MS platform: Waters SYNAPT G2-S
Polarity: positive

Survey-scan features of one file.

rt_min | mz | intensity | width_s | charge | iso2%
0.62 | 502.102 | 8.8e2 | 9 | - | -
0.65 | 535.138 | 1.3e3 | 25 | - | -
0.65 | 137.066 | 1.2e3 | 38 | - | -
0.65 | 836.089 | 1.1e3 | 15 | - | -
0.65 | 675.512 | 9.6e2 | 13 | - | -
0.65 | 122.060 | 9.2e2 | 17 | - | -
0.65 | 231.122 | 8.4e2 | 11 | - | -
0.65 | 265.003 | 7.6e2 | 19 | - | -
0.69 | 634.027 | 1.7e3 | 64 | - | -
0.69 | 705.503 | 1.3e3 | 68 | - | -
0.69 | 279.158 | 1.1e3 | 43 | - | -
0.69 | 455.336 | 1.0e3 | 51 | - | -
0.69 | 429.475 | 9.8e2 | 38 | - | -
0.69 | 133.101 | 8.9e2 | 38 | - | -
0.69 | 219.138 | 7.6e2 | 15 | - | -
0.69 | 702.496 | 7.2e2 | 21 | - | -
0.72 | 824.315 | 1.6e3 | 55 | - | -
0.72 | 288.216 | 1.5e3 | 25 | - | -
0.72 | 327.201 | 1.4e3 | 62 | - | -
0.72 | 367.132 | 1.2e3 | 36 | - | -
0.72 | 720.524 | 1.2e3 | 49 | - | -
0.72 | 291.101 | 1.1e3 | 27 | - | -
0.72 | 149.082 | 9.9e2 | 30 | - | -
0.72 | 785.272 | 9.5e2 | 15 | - | -
0.72 | 245.226 | 8.6e2 | 17 | - | -
0.76 | 297.216 | 1.3e3 | 73 | - | -
0.76 | 216.081 | 1.0e3 | 15 | - | -
0.76 | 285.127 | 1.0e3 | 49 | - | -
0.76 | 843.673 | 9.8e2 | 15 | - | -
0.76 | 691.485 | 9.7e2 | 17 | - | -
0.76 | 611.183 | 9.3e2 | 25 | - | -
0.76 | 459.271 | 8.9e2 | 13 | - | -
0.76 | 467.226 | 8.7e2 | 15 | - | -
0.76 | 564.357 | 8.5e2 | 23 | - | -
0.76 | 140.082 | 8.3e2 | 32 | - | -
0.81 | 194.139 | 1.3e3 | 68 | - | -
0.81 | 522.124 | 1.2e3 | 62 | - | -
0.81 | 113.060 | 1.1e3 | 79 | - | -
0.81 | 187.002 | 9.1e2 | 41 | - | -
0.81 | 81.070 | 8.9e2 | 68 | - | -
0.81 | 419.048 | 8.0e2 | 15 | - | -
0.81 | 796.609 | 7.9e2 | 11 | - | -
0.81 | 856.068 | 7.7e2 | 23 | - | -
0.81 | 232.989 | 7.6e2 | 11 | - | -
0.81 | 140.069 | 6.8e2 | 23 | - | -
0.84 | 615.449 | 1.3e3 | 19 | - | -
0.84 | 427.279 | 9.3e2 | 25 | - | -
0.84 | 552.504 | 9.2e2 | 68 | - | -
0.84 | 529.625 | 7.7e2 | 15 | - | -
0.88 | 593.340 | 1.7e3 | 29 | - | -
0.88 | 845.693 | 1.2e3 | 74 | - | -
0.88 | 409.272 | 1.2e3 | 30 | - | -
0.88 | 355.069 | 1.1e3 | 43 | - | -
0.88 | 668.617 | 1.1e3 | 26 | - | -
0.88 | 430.035 | 1.0e3 | 21 | - | -
0.88 | 253.215 | 8.8e2 | 41 | - | -
0.88 | 331.208 | 8.7e2 | 19 | - | -
0.88 | 135.080 | 7.3e2 | 21 | - | -
0.91 | 658.472 | 1.6e3 | 70 | - | -
0.91 | 551.629 | 1.1e3 | 25 | - | -
0.91 | 227.127 | 1.1e3 | 53 | - | -
0.91 | 829.664 | 9.9e2 | 17 | - | -
0.91 | 371.226 | 9.3e2 | 38 | - | -
0.91 | 337.234 | 8.5e2 | 31 | - | -
0.91 | 538.149 | 8.4e2 | 25 | - | -
0.91 | 886.032 | 7.8e2 | 28 | - | -
0.91 | 321.315 | 7.6e2 | 21 | - | -
0.91 | 230.247 | 6.7e2 | 19 | - | -
0.94 | 733.535 | 1.2e3 | 40 | - | -
0.94 | 419.314 | 8.6e2 | 30 | - | -
0.94 | 161.133 | 8.5e2 | 19 | - | -
0.94 | 154.990 | 7.7e2 | 21 | - | -
0.94 | 381.110 | 7.0e2 | 15 | - | -
1.00 | 761.566 | 1.1e3 | 34 | - | -
1.00 | 691.488 | 1.1e3 | 28 | - | -
1.00 | 123.117 | 1.0e3 | 36 | - | -
1.00 | 121.101 | 9.2e2 | 38 | - | -
1.00 | 526.647 | 8.9e2 | 36 | - | -
1.00 | 818.667 | 8.5e2 | 36 | - | -
1.00 | 243.117 | 7.4e2 | 38 | - | -
1.03 | 413.019 | 2.1e3 | 13 | - | -
1.03 | 1054.301 | 1.0e3 | 30 | - | -
1.03 | 436.978 | 9.3e2 | 28 | - | -
1.03 | 425.323 | 9.2e2 | 13 | - | -
1.03 | 667.968 | 9.0e2 | 45 | - | -
1.03 | 381.250 | 8.0e2 | 15 | - | -
1.03 | 222.113 | 6.9e2 | 25 | - | -
1.07 | 195.123 | 1.6e3 | 41 | - | -
1.07 | 843.682 | 1.1e3 | 34 | - | -
1.07 | 836.088 | 9.5e2 | 34 | - | -
1.07 | 241.029 | 9.2e2 | 36 | - | -
1.07 | 217.859 | 8.1e2 | 53 | - | -
1.07 | 265.252 | 7.7e2 | 17 | - | -
1.10 | 435.198 | 1.3e3 | 34 | - | -
1.10 | 516.157 | 1.1e3 | 39 | - | -
1.10 | 373.184 | 1.1e3 | 36 | - | -
1.10 | 186.185 | 9.0e2 | 21 | - | -
1.10 | 571.422 | 8.6e2 | 45 | - | -
1.10 | 769.303 | 8.1e2 | 34 | - | -
1.10 | 216.082 | 8.0e2 | 17 | - | -
1.10 | 232.989 | 6.9e2 | 36 | - | -
1.13 | 487.626 | 2.4e3 | 13 | 2 | -
1.13 | 457.290 | 1.0e3 | 23 | - | -
1.13 | 248.862 | 8.5e2 | 38 | - | -
1.13 | 218.108 | 6.7e2 | 17 | - | -
1.13 | 267.158 | 6.5e2 | 25 | - | -
1.13 | 522.594 | 6.4e2 | 19 | - | -
1.19 | 433.000 | 9.7e2 | 36 | - | -
1.19 | 541.126 | 9.0e2 | 28 | - | -
1.19 | 409.023 | 8.1e2 | 21 | - | -
1.22 | 889.498 | 1.3e3 | 15 | - | -
1.22 | 151.111 | 9.5e2 | 39 | - | -
1.22 | 191.179 | 8.9e2 | 41 | - | -
1.22 | 164.080 | 7.1e2 | 23 | - | -
1.22 | 530.172 | 7.0e2 | 28 | - | -
1.22 | 862.045 | 6.7e2 | 17 | - | -
1.25 | 593.666 | 1.1e3 | 47 | - | -
1.25 | 829.661 | 9.2e2 | 15 | - | -
1.25 | 322.179 | 8.9e2 | 39 | - | -
1.25 | 857.693 | 8.7e2 | 25 | - | -
1.25 | 775.616 | 8.7e2 | 29 | - | -
1.29 | 785.276 | 1.2e3 | 34 | - | -
1.29 | 427.304 | 1.0e3 | 72 | - | -
1.29 | 469.351 | 1.0e3 | 61 | - | -
1.29 | 165.113 | 9.6e2 | 57 | - | -
1.29 | 459.274 | 9.2e2 | 45 | - | -
1.29 | 172.862 | 9.0e2 | 38 | - | -
1.29 | 354.283 | 8.1e2 | 25 | - | -
1.29 | 107.086 | 7.8e2 | 25 | - | -
1.29 | 368.423 | 7.6e2 | 11 | - | -
1.29 | 123.081 | 7.3e2 | 27 | - | -
1.29 | 140.094 | 6.3e2 | 21 | - | -
1.32 | 520.331 | 9.9e2 | 38 | - | -
1.32 | 341.195 | 9.2e2 | 62 | - | -
1.32 | 668.615 | 8.1e2 | 36 | - | -
1.32 | 154.990 | 6.1e2 | 17 | - | -
1.38 | 865.049 | 2.3e3 | 13 | - | -
1.38 | 123.092 | 1.4e3 | 25 | - | -
1.38 | 240.885 | 1.0e3 | 31 | - | -
1.38 | 401.016 | 8.9e2 | 49 | - | -
1.38 | 444.012 | 8.7e2 | 29 | - | -
1.38 | 708.558 | 6.6e2 | 15 | - | -
1.41 | 149.133 | 1.1e3 | 53 | - | -
1.41 | 219.079 | 1.0e3 | 70 | - | -
1.41 | 415.271 | 1.0e3 | 36 | - | -
1.44 | 769.305 | 2.0e3 | 21 | - | -
1.44 | 309.092 | 9.1e2 | 30 | - | -
1.48 | 388.038 | 1.1e3 | 27 | - | -
1.48 | 241.029 | 8.5e2 | 25 | - | -
1.48 | 135.045 | 8.4e2 | 17 | - | -
1.48 | 597.329 | 8.3e2 | 30 | - | -
1.48 | 659.477 | 7.9e2 | 17 | - | -
1.48 | 135.080 | 7.4e2 | 39 | - | -
1.48 | 429.973 | 6.8e2 | 32 | - | -
1.51 | 171.100 | 7.3e2 | 34 | - | -
1.56 | 148.087 | 1.4e3 | 77 | - | -
1.56 | 357.238 | 9.0e2 | 32 | - | -
1.56 | 134.071 | 8.5e2 | 28 | - | -
1.56 | 432.278 | 7.2e2 | 13 | - | -
1.56 | 237.184 | 6.2e2 | 9 | - | -
1.56 | 126.078 | 6.0e2 | 19 | - | -
1.60 | 313.212 | 8.3e2 | 23 | - | -
1.60 | 796.613 | 7.3e2 | 34 | - | -
1.63 | 244.867 | 8.4e2 | 25 | - | -
1.63 | 261.147 | 7.1e2 | 21 | - | -
1.63 | 411.140 | 5.9e2 | 19 | - | -
1.67 | 283.174 | 6.5e2 | 23 | - | -
1.67 | 577.164 | 6.4e2 | 15 | - | -
